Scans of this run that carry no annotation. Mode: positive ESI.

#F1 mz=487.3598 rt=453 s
m/e, INTENSITY
111.0778, 39
123.0405, 42
133.1010, 96
138.0622, 40
173.0476, 44
209.0778, 46
487.3600, 999

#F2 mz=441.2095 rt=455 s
m/e, INTENSITY
121.0628, 501
123.0401, 406
137.0586, 439
163.1152, 285
179.0670, 293
193.0850, 384
197.0788, 370
237.1080, 999

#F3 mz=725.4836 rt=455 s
m/e, INTENSITY
129.0917, 73
137.0569, 90
183.0644, 67
197.0738, 110
209.0764, 78
220.1502, 55
221.1125, 69
237.1053, 84
267.1140, 54
722.9650, 103
723.4606, 120
725.4813, 999

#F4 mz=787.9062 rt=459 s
m/e, INTENSITY
87.0441, 50
89.0607, 81
123.0402, 106
163.0749, 51
179.0693, 51
295.1593, 54
381.1485, 58
787.9066, 999

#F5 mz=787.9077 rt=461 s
m/e, INTENSITY
89.0614, 57
197.0821, 56
369.1913, 54
513.2946, 52
787.9062, 999

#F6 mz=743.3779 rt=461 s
m/e, INTENSITY
89.0616, 41
114.9292, 34
133.0854, 79
177.1096, 23
197.0750, 23
209.0718, 23
251.1219, 27
255.1198, 40
743.3759, 999

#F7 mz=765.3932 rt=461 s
m/e, INTENSITY
101.0591, 45
128.9519, 42
763.1489, 67
765.3884, 999

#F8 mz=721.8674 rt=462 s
m/e, INTENSITY
89.0590, 28
133.0876, 34
155.0998, 28
223.0961, 27
281.0353, 28
295.1573, 44
718.7900, 31
721.8642, 999

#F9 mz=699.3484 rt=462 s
m/e, INTENSITY
81.0717, 42
119.0518, 35
133.0825, 42
137.0589, 82
181.0872, 37
219.0993, 35
699.3493, 999

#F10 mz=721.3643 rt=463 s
m/e, INTENSITY
119.0511, 29
133.0877, 70
144.0785, 37
193.0805, 26
193.1171, 27
197.0789, 27
225.1099, 27
295.1515, 28
718.4299, 37
718.7896, 27
719.1297, 41
719.4574, 38
721.3660, 999

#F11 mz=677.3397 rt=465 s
m/e, INTENSITY
177.1134, 28
296.1490, 31
674.0827, 69
674.4285, 94
674.7633, 51
675.1027, 46
675.4293, 46
677.3383, 999

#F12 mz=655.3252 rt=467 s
m/e, INTENSITY
101.0623, 56
137.0956, 108
147.1023, 85
177.1183, 54
181.0852, 65
235.1336, 74
293.1406, 54
295.1569, 56
299.0661, 55
329.1560, 61
367.2193, 59
653.3984, 54
655.3242, 999

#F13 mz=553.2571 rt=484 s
m/e, INTENSITY
123.0426, 55
181.0844, 44
209.0783, 34
235.0964, 46
237.1119, 35
247.0961, 48
293.1310, 53
293.1799, 37
419.1841, 66
420.1868, 37
550.6244, 38
550.8615, 33
551.6138, 58
553.2585, 999

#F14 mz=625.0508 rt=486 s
m/e, INTENSITY
331.9519, 15
351.9611, 12
393.9713, 30
413.9785, 12
415.9712, 15
455.9858, 18
475.9945, 24
477.9895, 44
540.0060, 117
541.0082, 18
558.0138, 42
622.0290, 999
623.0303, 177

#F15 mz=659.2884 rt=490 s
m/e, INTENSITY
123.0414, 134
211.0959, 46
267.1149, 54
295.1518, 51
353.1622, 41
657.3112, 39
657.4075, 44
659.2872, 999

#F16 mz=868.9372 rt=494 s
m/e, INTENSITY
137.0577, 49
339.1751, 45
868.9414, 999

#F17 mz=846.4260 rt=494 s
m/e, INTENSITY
89.0604, 44
133.0823, 38
181.0869, 38
283.1189, 34
691.2756, 33
846.4281, 999

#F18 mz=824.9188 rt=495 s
m/e, INTENSITY
145.0682, 42
197.0786, 51
207.1014, 36
271.1121, 37
295.1500, 45
455.2268, 40
824.9148, 999

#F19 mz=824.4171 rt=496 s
m/e, INTENSITY
89.0608, 57
123.0422, 53
137.0606, 47
149.0495, 41
177.1087, 45
193.0855, 35
197.0758, 37
223.0941, 38
251.1263, 38
311.1504, 41
337.1330, 31
409.2167, 43
459.2356, 31
824.4136, 999

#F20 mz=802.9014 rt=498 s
m/e, INTENSITY
144.0780, 65
181.0824, 54
237.1083, 56
255.1201, 54
341.1610, 44
343.1702, 38
369.1784, 40
385.1714, 43
443.2317, 40
457.2396, 47
471.2209, 49
483.2556, 43
801.1720, 51
802.9003, 999

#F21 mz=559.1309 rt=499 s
m/e, INTENSITY
123.0411, 86
181.0839, 101
195.1003, 59
197.0768, 54
209.0774, 47
251.1275, 63
255.1174, 49
267.1220, 65
295.1498, 51
301.2101, 68
325.1614, 50
557.2898, 44
557.3776, 65
559.1313, 999

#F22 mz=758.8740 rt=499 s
m/e, INTENSITY
123.0392, 28
133.0849, 30
149.0447, 26
153.0941, 25
181.0833, 48
193.0824, 26
197.0801, 44
223.0902, 28
247.1314, 26
337.1583, 24
341.1581, 31
365.1551, 34
756.8513, 24
758.8751, 999

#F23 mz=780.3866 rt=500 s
m/e, INTENSITY
89.0582, 68
103.0768, 75
133.0863, 62
177.1113, 107
179.0635, 68
197.0782, 80
237.1103, 95
251.1235, 63
351.1771, 61
437.2354, 57
517.2531, 58
643.2579, 51
780.3842, 999

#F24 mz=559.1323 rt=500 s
m/e, INTENSITY
123.0418, 95
181.0831, 58
195.0969, 44
211.0948, 39
239.1269, 38
267.1164, 31
279.1481, 29
311.1479, 47
369.1851, 39
557.2927, 31
559.1322, 999

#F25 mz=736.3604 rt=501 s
m/e, INTENSITY
89.0617, 57
123.0435, 34
133.0859, 66
137.0562, 33
147.0454, 63
193.0904, 32
251.0996, 32
269.1403, 39
295.1126, 39
311.1439, 35
323.1458, 32
325.1596, 54
733.4393, 35
736.3606, 999

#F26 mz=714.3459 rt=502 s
m/e, INTENSITY
89.0600, 50
123.0424, 87
133.0862, 56
179.0666, 32
193.0850, 34
197.0795, 47
209.0802, 38
255.1241, 40
283.1129, 33
295.1527, 54
351.1830, 34
385.1864, 38
409.2144, 43
714.3459, 999

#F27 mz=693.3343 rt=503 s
m/e, INTENSITY
89.0597, 72
123.0409, 97
181.0835, 57
193.0828, 47
193.1317, 49
223.0948, 42
242.8474, 53
269.1288, 40
280.1614, 45
307.1492, 53
341.1624, 45
691.3456, 64
691.4467, 58
693.3338, 999

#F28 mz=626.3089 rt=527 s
m/e, INTENSITY
123.0412, 86
237.1071, 48
295.1518, 43
323.1438, 49
351.1799, 33
393.9704, 30
478.9898, 44
541.0074, 140
542.0107, 34
559.0214, 43
622.0261, 70
623.0313, 999
624.0320, 422
626.3099, 59

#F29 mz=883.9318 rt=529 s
m/e, INTENSITY
123.0402, 39
273.1523, 39
295.1526, 42
297.1353, 72
319.1471, 44
883.9388, 999

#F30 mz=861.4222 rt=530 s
m/e, INTENSITY
123.0387, 42
133.0868, 82
137.0577, 61
181.0820, 73
193.0831, 58
195.0996, 42
197.0802, 36
255.1226, 45
295.1548, 46
457.2159, 37
861.4226, 999

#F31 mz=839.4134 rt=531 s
m/e, INTENSITY
89.0595, 39
123.0416, 61
137.0569, 42
184.8890, 43
197.0787, 49
237.1072, 50
321.2082, 39
323.1480, 41
371.2121, 49
839.4119, 999

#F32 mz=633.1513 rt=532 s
m/e, INTENSITY
123.0404, 96
137.0556, 54
163.0721, 31
181.0821, 43
197.0790, 37
237.1067, 31
242.8451, 28
301.0566, 45
329.1578, 32
341.1554, 42
355.0714, 58
357.0626, 55
631.4323, 28
633.1501, 999

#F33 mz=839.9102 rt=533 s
m/e, INTENSITY
195.1000, 61
211.0925, 69
223.0959, 96
237.1084, 136
295.1063, 47
303.1129, 49
425.2046, 60
533.2476, 51
837.4517, 77
839.9094, 999

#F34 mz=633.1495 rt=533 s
m/e, INTENSITY
123.0416, 35
193.0862, 44
197.0801, 36
223.0625, 29
225.0429, 29
299.0624, 42
301.0546, 21
325.1654, 22
329.1581, 20
355.0711, 39
356.0701, 55
357.0685, 56
369.1877, 21
633.1506, 999

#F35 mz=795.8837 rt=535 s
m/e, INTENSITY
163.0727, 41
181.0823, 72
193.0814, 73
225.1116, 46
237.1055, 47
239.0897, 55
369.1955, 70
423.2255, 40
459.2029, 42
465.2471, 44
793.4404, 51
795.8804, 999

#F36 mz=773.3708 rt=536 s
m/e, INTENSITY
121.0647, 46
167.0630, 50
181.0913, 68
223.0970, 72
237.1081, 85
311.1496, 49
351.1838, 41
369.1891, 88
395.1982, 47
409.1881, 45
455.2194, 47
773.3707, 999

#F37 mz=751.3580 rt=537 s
m/e, INTENSITY
123.0444, 59
133.0889, 43
137.0584, 71
164.0783, 39
181.0814, 44
195.0969, 47
237.1033, 38
253.1066, 52
265.1019, 40
295.1477, 60
397.1803, 53
437.2016, 39
749.4922, 64
751.3558, 999

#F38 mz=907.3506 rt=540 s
m/e, INTENSITY
211.0937, 6
886.3649, 9
887.3926, 6
907.3492, 999

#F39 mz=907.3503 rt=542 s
m/e, INTENSITY
515.1957, 11
886.3784, 6
907.3500, 999

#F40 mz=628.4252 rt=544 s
m/e, INTENSITY
123.0397, 82
195.1002, 59
204.0465, 62
209.0792, 69
227.1272, 148
237.1074, 89
279.0902, 250
280.0959, 64
291.0912, 999
292.0940, 200
293.0882, 60
295.1515, 72
311.1442, 75
329.1538, 63

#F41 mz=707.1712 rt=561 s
m/e, INTENSITY
123.0406, 52
181.0828, 33
193.0904, 34
195.1012, 36
211.0916, 38
223.0956, 34
237.1098, 52
291.1548, 40
329.1566, 39
351.1784, 32
357.0598, 44
369.1810, 41
373.0947, 36
707.1666, 999

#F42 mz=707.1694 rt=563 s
m/e, INTENSITY
73.0481, 18
137.0583, 21
181.0803, 22
197.0777, 27
209.0784, 27
237.1099, 32
307.1515, 22
311.1445, 27
325.1628, 21
355.0672, 24
356.0717, 44
357.0662, 36
381.1847, 24
707.1681, 999

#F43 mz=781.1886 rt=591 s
m/e, INTENSITY
123.0417, 58
181.0824, 44
193.0849, 44
197.0793, 57
235.1279, 43
255.1230, 48
283.1121, 35
295.1530, 62
311.1431, 42
343.1743, 41
355.0694, 43
356.0628, 50
357.0603, 35
781.1863, 999

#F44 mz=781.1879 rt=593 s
m/e, INTENSITY
123.0415, 206
179.0671, 102
181.0858, 105
197.0775, 131
209.0822, 84
235.1319, 86
237.1073, 86
269.1378, 83
295.1496, 111
369.1956, 106
383.2087, 106
437.2238, 91
778.5249, 79
781.1924, 999

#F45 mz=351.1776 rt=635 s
m/e, INTENSITY
123.0424, 116
179.0662, 226
193.0825, 104
223.0919, 107
233.1148, 98
235.0943, 481
236.0947, 116
237.1098, 144
291.1524, 123
293.1364, 999
294.1400, 108
349.1666, 132
349.2005, 100
351.1751, 508

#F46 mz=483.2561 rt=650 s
m/e, INTENSITY
123.0409, 705
179.0682, 343
181.0833, 485
193.0835, 215
195.0986, 472
197.0771, 198
209.0767, 312
235.1303, 285
237.1108, 999
251.1244, 270
295.1502, 457
309.1321, 193
481.2443, 240
483.2616, 203

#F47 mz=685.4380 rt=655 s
m/e, INTENSITY
123.0409, 52
181.0828, 25
195.0984, 36
197.0778, 32
209.0800, 22
237.1090, 37
255.1186, 31
311.1420, 33
323.1459, 26
325.1626, 28
381.1921, 23
385.1875, 28
683.4239, 21
685.4346, 999

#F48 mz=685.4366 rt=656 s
m/e, INTENSITY
123.0416, 59
137.0577, 29
195.0992, 18
197.0782, 23
209.0756, 16
216.9236, 19
237.1090, 31
255.1182, 21
323.1454, 18
325.1577, 16
329.1579, 20
369.1901, 17
381.1887, 20
685.4365, 999

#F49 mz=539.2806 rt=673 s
m/e, INTENSITY
123.0415, 86
179.0674, 67
181.0849, 70
193.0832, 57
195.0985, 66
209.0776, 66
223.0956, 56
237.1106, 98
251.1239, 58
281.2934, 148
282.2788, 999
283.2828, 135
295.1509, 78
299.3045, 150

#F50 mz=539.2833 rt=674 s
m/e, INTENSITY
123.0416, 93
181.0835, 61
193.0830, 53
195.0979, 97
237.1091, 92
251.1255, 62
281.2951, 159
282.2788, 999
283.2838, 176
295.1510, 75
299.3054, 202
300.3095, 61
537.2615, 58
539.2797, 54

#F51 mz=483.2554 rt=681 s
m/e, INTENSITY
123.0416, 600
179.0678, 375
181.0831, 459
193.0837, 411
195.0995, 411
235.1286, 322
237.1084, 999
251.1249, 291
295.1495, 551
309.1674, 260
351.1790, 305
481.2462, 248
481.2808, 339
483.2586, 302

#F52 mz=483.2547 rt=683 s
m/e, INTENSITY
123.0417, 380
137.0580, 275
179.0666, 363
181.0825, 273
193.0834, 302
195.0988, 373
209.0775, 274
235.1305, 245
237.1089, 999
251.1252, 230
295.1518, 386
481.2363, 289
481.2716, 252
483.2581, 357

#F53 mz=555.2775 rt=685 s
m/e, INTENSITY
121.0616, 334
123.0414, 999
137.0577, 311
179.1061, 306
181.0816, 678
209.0768, 489
235.1287, 304
237.1103, 784
251.1264, 351
295.1506, 528
311.1439, 370
552.6418, 349
553.2882, 403
555.2744, 348

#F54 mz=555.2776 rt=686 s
m/e, INTENSITY
123.0421, 953
181.0850, 609
195.0986, 754
197.0774, 497
209.0775, 616
235.1313, 574
237.1107, 999
251.1268, 434
295.1528, 782
309.1707, 439
311.1409, 369
351.1791, 420
552.6339, 414
553.2969, 503

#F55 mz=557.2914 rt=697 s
m/e, INTENSITY
123.0427, 999
158.9640, 518
181.0841, 862
193.0832, 322
195.0997, 902
197.0778, 678
216.9225, 318
223.0949, 544
237.1083, 806
239.1246, 388
253.1012, 422
295.1516, 732
311.1445, 539
555.2742, 625

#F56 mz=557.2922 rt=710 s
m/e, INTENSITY
123.0417, 792
137.0586, 331
158.9624, 351
179.0678, 470
181.0835, 902
193.0841, 370
195.0987, 627
197.0787, 487
211.0921, 326
223.0949, 443
237.1095, 999
295.1517, 581
555.3076, 346
557.2917, 368

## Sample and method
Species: Ceratotherium simum simum
Acquired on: maXis
Preparation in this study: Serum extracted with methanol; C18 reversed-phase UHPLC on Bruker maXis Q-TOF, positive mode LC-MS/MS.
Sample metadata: treatment: undigested; material: serum; extract: methanol
Project: SD Zoo - Rhino serum - 2020
Keywords: Rhino, serum metabolome
